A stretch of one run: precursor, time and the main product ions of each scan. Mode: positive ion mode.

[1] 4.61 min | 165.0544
peaks = {106.0395: 100, 149.0287: 62, 136.0693: 60, 106.0034: 18}

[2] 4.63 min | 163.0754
peaks = {163.0726: 100, 105.0353: 43, 105.2094: 4}

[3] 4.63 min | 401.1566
peaks = {399.2493: 100, 233.0757: 93, 399.3206: 72, 399.0836: 66, 399.1476: 63, 381.2122: 56, 109.1020: 52, 268.1491: 48, 157.1227: 45, 149.0921: 43, 317.0065: 43, 214.0624: 42, 235.1530: 42, 385.1841: 42, 213.1411: 41, 343.1580: 40, 319.0572: 39, 193.0892: 38, 149.0406: 37, 291.1087: 37, 189.1097: 37, 346.0537: 37, 169.0169: 36, 191.0649: 35, 273.1166: 35, 374.1957: 35, 227.0447: 34, 305.1633: 34, 347.2101: 34, 353.1483: 33, 147.0794: 32, 163.0762: 32, 343.0667: 31, 383.0672: 31, 247.1678: 30, 259.1406: 29}

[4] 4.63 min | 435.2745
peaks = {433.2603: 100, 433.2220: 74, 234.0638: 32, 433.1571: 23, 305.1776: 22, 227.1174: 22, 222.0740: 21, 159.0792: 21, 229.1428: 20, 399.2190: 18, 194.1278: 18, 163.1003: 18, 74.8908: 17, 163.1180: 17, 113.0979: 17, 282.1577: 16, 419.2751: 16, 293.1284: 16, 416.2361: 16, 265.0056: 16, 251.1596: 15, 303.1623: 15, 259.1796: 15, 317.1277: 15, 211.0997: 15, 382.1565: 15, 341.1985: 14, 111.0750: 14, 245.1279: 14, 433.0724: 14, 415.2281: 14, 209.0797: 13, 305.1381: 13, 319.1622: 13, 125.0812: 13, 225.1047: 13}

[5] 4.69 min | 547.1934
peaks = {337.1040: 100, 337.0651: 23, 233.0807: 23, 338.1091: 15, 261.1130: 9, 545.2974: 7, 335.1072: 5, 545.2478: 5, 383.2267: 5, 263.1269: 4, 337.0315: 4, 191.1097: 4, 325.1302: 4, 479.2406: 4, 480.1255: 4, 472.3448: 4, 164.1190: 4, 169.1027: 4, 312.0879: 4, 307.1756: 4, 210.0435: 4, 279.2204: 4, 283.0400: 4, 355.1147: 4, 343.2250: 3, 241.1140: 3, 403.2299: 3, 527.2437: 3, 230.1461: 3, 333.1757: 3, 528.2246: 3, 259.0599: 3, 337.9426: 3, 415.2361: 3, 325.1712: 3, 336.1751: 3}

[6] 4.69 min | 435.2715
peaks = {435.2653: 100, 433.2122: 44, 433.2590: 44, 415.2251: 20, 261.0466: 18, 245.1352: 17, 209.1170: 17, 97.0152: 15, 191.1419: 15, 183.1456: 14, 227.1003: 13, 209.0813: 13, 95.0767: 12, 244.1264: 12, 99.0276: 12, 273.1605: 12, 399.2390: 12, 336.1920: 12, 317.1756: 12, 175.0365: 10, 279.1216: 10, 398.2655: 10, 349.2004: 10, 183.0850: 10, 227.1357: 10, 297.1803: 9, 307.1894: 9, 333.1700: 9, 433.1715: 9, 133.0709: 8, 189.1158: 8, 405.3655: 8, 319.1541: 8, 356.2132: 8, 305.1378: 8, 379.1073: 8}

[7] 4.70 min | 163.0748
peaks = {163.0775: 100, 105.0394: 24, 105.0238: 12}

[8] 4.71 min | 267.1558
peaks = {267.1534: 100, 237.1529: 18, 107.8982: 13, 249.1579: 12, 93.0586: 11, 193.1609: 11, 261.0710: 11, 251.1943: 10, 225.1385: 9, 182.1198: 7, 173.0871: 5, 145.1463: 4}

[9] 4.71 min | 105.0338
peaks = {105.0323: 100, 95.0306: 16}

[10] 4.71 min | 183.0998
peaks = {183.0984: 100, 159.9709: 29, 177.9790: 24, 165.0917: 23, 93.0681: 18, 113.9605: 17, 123.0797: 15, 97.0256: 14, 141.0867: 10, 99.0453: 4}

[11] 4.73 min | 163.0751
peaks = {163.0714: 100, 105.0353: 39}

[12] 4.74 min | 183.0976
peaks = {183.0994: 100, 139.1187: 22, 93.0673: 21, 92.0584: 18, 172.9561: 18, 181.0824: 15, 153.1246: 14, 165.1011: 12, 159.9700: 12, 165.0743: 10, 167.0958: 10, 99.0796: 10, 165.0330: 9, 164.9757: 8, 123.1176: 6}

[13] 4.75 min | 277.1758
peaks = {277.1757: 100, 137.1380: 8, 258.2552: 7, 219.0603: 7, 189.0950: 7, 149.1350: 7, 251.0830: 6, 261.1490: 6, 165.1198: 6, 235.1850: 5, 215.0627: 5, 188.0992: 5, 235.1623: 5, 145.0986: 5, 263.0881: 4, 258.1395: 4, 135.1090: 4, 163.0744: 3, 263.8677: 3, 262.9450: 2}

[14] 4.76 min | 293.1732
peaks = {235.1270: 100, 275.1504: 77, 285.0612: 76, 160.9901: 72, 107.0616: 59, 277.2103: 59, 183.1275: 55, 203.0608: 55, 177.1286: 54, 291.2566: 54, 184.0827: 50, 96.0548: 48, 179.1476: 44, 177.0891: 43, 229.0275: 43, 185.1347: 41, 247.1881: 41, 231.0476: 40, 165.1262: 38, 179.0812: 37, 175.1423: 36, 257.1597: 36, 205.1210: 34, 266.1902: 34, 175.1208: 32, 263.0835: 32, 93.0715: 31, 143.0644: 31, 195.1374: 30, 273.1845: 28, 184.1100: 24, 205.0967: 15}

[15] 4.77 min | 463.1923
peaks = {463.1949: 100, 461.2431: 12, 461.1937: 5, 233.0741: 4, 209.0781: 4, 244.1535: 4, 261.1132: 3, 261.0927: 3, 222.0886: 3, 235.1006: 3, 427.1496: 3, 293.1605: 3, 295.2319: 3, 381.1286: 3, 347.0605: 2, 97.0664: 2, 250.2697: 2, 299.1768: 2, 221.0996: 2, 347.1173: 2, 210.1004: 2, 379.2255: 2, 233.1459: 2, 427.2585: 2, 443.2282: 2, 299.1127: 2, 199.0624: 2, 363.1455: 2, 437.0603: 2, 445.2071: 2, 163.0676: 2, 361.2679: 2, 437.1949: 2, 123.0162: 2, 197.0839: 2, 271.0851: 2}

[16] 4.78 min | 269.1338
peaks = {269.1321: 100, 113.0989: 15, 225.1871: 11, 138.9997: 10, 245.0702: 9, 219.0535: 9, 253.1791: 8, 95.0411: 8, 249.1355: 8, 229.2095: 8, 125.0552: 7, 221.0986: 7, 251.1708: 7, 163.1001: 7, 97.0652: 6, 266.0596: 6, 215.0262: 6, 267.1548: 6, 206.2034: 5, 195.0626: 5, 250.7190: 5, 267.1937: 5, 167.0718: 3, 251.1396: 2}

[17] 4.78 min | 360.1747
peaks = {163.0734: 100, 164.0780: 10, 163.1629: 8, 271.1165: 8, 139.0906: 7, 247.0683: 7, 165.0818: 7, 309.1338: 7, 105.0288: 7, 189.1337: 7, 221.0335: 7, 157.0789: 6, 343.1805: 6, 341.2384: 6, 167.1001: 6, 219.0476: 6, 243.1268: 6, 213.0468: 6, 289.2028: 6, 320.1975: 6, 285.1003: 6, 294.2134: 6, 195.0325: 5, 226.0827: 5, 162.0996: 5, 279.1031: 5, 343.2508: 5, 189.1081: 5, 109.0568: 5, 205.0452: 4, 135.0801: 4, 196.0950: 4, 273.1691: 4, 305.2022: 4, 360.1707: 4, 223.1779: 4}

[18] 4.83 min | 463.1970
peaks = {463.1933: 100, 269.1446: 16, 306.1234: 11, 183.0987: 11, 273.1808: 11, 443.2795: 10, 445.2451: 10, 133.0842: 10, 233.0760: 9, 447.2750: 9, 461.2260: 9, 199.0842: 9, 162.0811: 9, 165.0613: 9, 427.2576: 9, 187.0246: 8, 444.2609: 8, 189.1197: 8, 139.0287: 8, 263.0556: 8, 256.9843: 8, 348.0419: 8, 133.1091: 7, 341.1570: 7, 369.1951: 7, 181.0453: 7, 293.1777: 7, 381.2238: 7, 247.0449: 7, 285.1080: 7, 153.0904: 7, 460.2358: 7, 249.1438: 7, 245.1308: 7, 408.3051: 7, 403.1949: 7}

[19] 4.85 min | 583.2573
peaks = {337.1056: 100, 338.1080: 23, 267.1606: 11, 581.3011: 7, 335.2216: 7, 581.2562: 6, 269.1409: 6, 339.1200: 6, 583.2538: 5, 249.1511: 5, 335.1962: 5, 347.1454: 5, 581.3393: 5, 338.0573: 4, 580.2833: 4, 261.1151: 4, 123.0111: 4, 336.2061: 3, 427.0992: 3, 407.2265: 3, 351.1539: 3, 205.0884: 3, 337.1549: 3, 523.2151: 3, 567.3215: 3, 155.0974: 3, 269.1037: 3, 253.1457: 3, 343.2114: 3, 183.1031: 3, 265.1331: 3, 345.2102: 3, 581.3833: 2, 231.1332: 2, 258.9957: 2, 315.1854: 2}

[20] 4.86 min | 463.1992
peaks = {461.2466: 100, 189.1146: 83, 207.1287: 71, 425.2989: 67, 243.0881: 66, 341.1565: 60, 124.0529: 56, 361.1690: 54, 263.1625: 50, 201.0825: 49, 427.3155: 48, 295.2271: 45, 188.1385: 43, 275.0326: 43, 294.2238: 43, 231.0648: 41, 99.0708: 39, 183.1124: 39, 185.1316: 39, 209.1191: 39, 246.1388: 39, 163.0708: 38, 269.2130: 37, 261.1209: 37, 287.0583: 36, 385.1936: 34, 227.1472: 34, 228.1435: 34, 243.0584: 34, 265.1151: 34, 419.2492: 34, 217.0229: 33, 264.1548: 33, 349.0189: 33, 387.2104: 33, 363.1502: 32}

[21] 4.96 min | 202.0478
peaks = {202.0488: 100, 88.0362: 17, 87.0383: 15, 106.0332: 11, 134.0340: 10}

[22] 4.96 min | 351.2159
peaks = {351.2169: 100, 349.1990: 53, 311.1849: 16, 149.0538: 15, 249.1215: 14, 105.0332: 14, 169.0838: 13, 348.9921: 12, 217.1140: 12, 271.1315: 12, 307.1534: 11, 333.2135: 11, 138.0939: 10, 235.0916: 10, 283.2253: 10, 293.0957: 10, 125.0930: 9, 169.1300: 9, 137.0855: 9, 333.1691: 9, 143.1079: 9, 331.1638: 8, 109.1056: 8, 117.0926: 8, 259.0500: 7, 254.0695: 7, 335.2041: 7, 339.1948: 6, 349.1047: 6, 261.2164: 5, 229.1422: 5, 261.1584: 3, 261.1872: 3, 223.0005: 2}

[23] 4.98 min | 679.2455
peaks = {365.1356: 100, 337.1004: 64, 366.1385: 27, 338.1066: 13, 367.1437: 7, 366.0862: 5, 366.0600: 5, 367.1120: 4, 416.2383: 3, 677.3171: 3, 676.3591: 3, 364.2236: 3, 361.1281: 3, 503.2969: 3, 676.4050: 3, 677.4020: 3, 351.1881: 3, 423.1968: 3, 291.1225: 3, 363.1884: 2, 365.0083: 2, 263.1539: 2, 162.0944: 2, 363.1045: 2, 272.1021: 2, 283.1364: 2, 279.1736: 2, 424.1952: 2, 659.3604: 2, 660.3391: 2, 564.3502: 2, 565.3712: 2, 181.1154: 2, 576.2321: 2}

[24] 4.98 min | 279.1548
peaks = {279.1554: 100, 97.0992: 12, 250.1837: 12, 129.1212: 10, 277.2269: 9, 239.0901: 8, 191.0605: 7, 159.1232: 7, 161.0503: 7, 195.1284: 7, 221.1510: 7, 237.1325: 7, 263.2378: 6, 181.1059: 6, 213.1203: 6, 233.1378: 5, 275.1285: 5, 95.0858: 4, 277.2056: 4, 261.1878: 4, 261.2151: 4, 179.0928: 2}

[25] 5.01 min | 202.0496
peaks = {202.0486: 100, 177.9587: 15, 113.0490: 10, 167.0754: 10}

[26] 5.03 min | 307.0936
peaks = {264.1722: 100, 269.1208: 95, 183.1997: 86, 177.0907: 72, 185.1153: 72, 248.1333: 64, 181.1006: 62, 265.1426: 62, 177.0355: 59, 221.1102: 59, 233.0851: 59, 263.1650: 58, 305.1855: 58, 125.0611: 55, 301.0851: 55, 288.1951: 54, 227.1613: 53, 291.1862: 53, 271.1727: 51, 206.1982: 49, 245.1165: 48, 237.1369: 47, 282.1161: 47, 272.1674: 46, 171.0895: 44, 272.1928: 44, 233.0588: 42, 155.1065: 41, 151.1100: 39, 288.1561: 21, 305.3054: 15}

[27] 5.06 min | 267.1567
peaks = {267.1604: 100, 251.2003: 18, 152.1189: 13, 215.1837: 12, 214.1754: 11, 209.0952: 10, 123.0738: 10, 219.1107: 9, 250.1421: 9, 231.1286: 9, 197.0174: 9, 175.1062: 8, 249.1030: 4}

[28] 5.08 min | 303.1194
peaks = {303.1152: 100, 157.0998: 18, 180.9454: 16, 243.1166: 15, 283.0981: 12, 218.0831: 12, 285.2025: 11, 265.1944: 11, 245.1001: 11, 260.1321: 9, 301.1205: 8, 297.0040: 7, 235.2303: 5}

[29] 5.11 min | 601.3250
peaks = {365.1386: 100, 598.3356: 85, 413.2110: 48, 599.3251: 47, 261.1141: 39, 583.3114: 38, 227.1237: 36, 415.2419: 24, 228.1155: 17, 407.0391: 16, 291.1926: 15, 337.1048: 15, 439.1744: 15, 581.2858: 15, 366.1463: 13, 398.2285: 13, 289.1861: 11, 417.2278: 11, 137.1021: 11, 189.1139: 11, 305.1727: 11, 371.2101: 11, 581.1813: 11, 215.1218: 11, 316.2873: 10, 328.1819: 10, 400.1866: 10, 584.3162: 10, 291.0505: 10, 399.1259: 10, 501.2394: 10, 243.1596: 10, 365.0804: 10, 379.1938: 10, 105.0733: 10, 468.1546: 10}

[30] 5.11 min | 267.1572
peaks = {249.1307: 100, 209.1179: 87, 93.0726: 85, 249.1855: 74, 214.9614: 62, 239.1181: 57, 231.2114: 55, 247.2181: 48, 251.2072: 46, 239.2370: 43, 251.1507: 43, 152.0738: 40}

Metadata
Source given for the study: environmental samples
Instrument: maXis
This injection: treatment: cadaver decomposition; method: reverse phase C18, positive ESI, maXis II; setting: temperate forest facility; material: soil swab near human cadaver
Project: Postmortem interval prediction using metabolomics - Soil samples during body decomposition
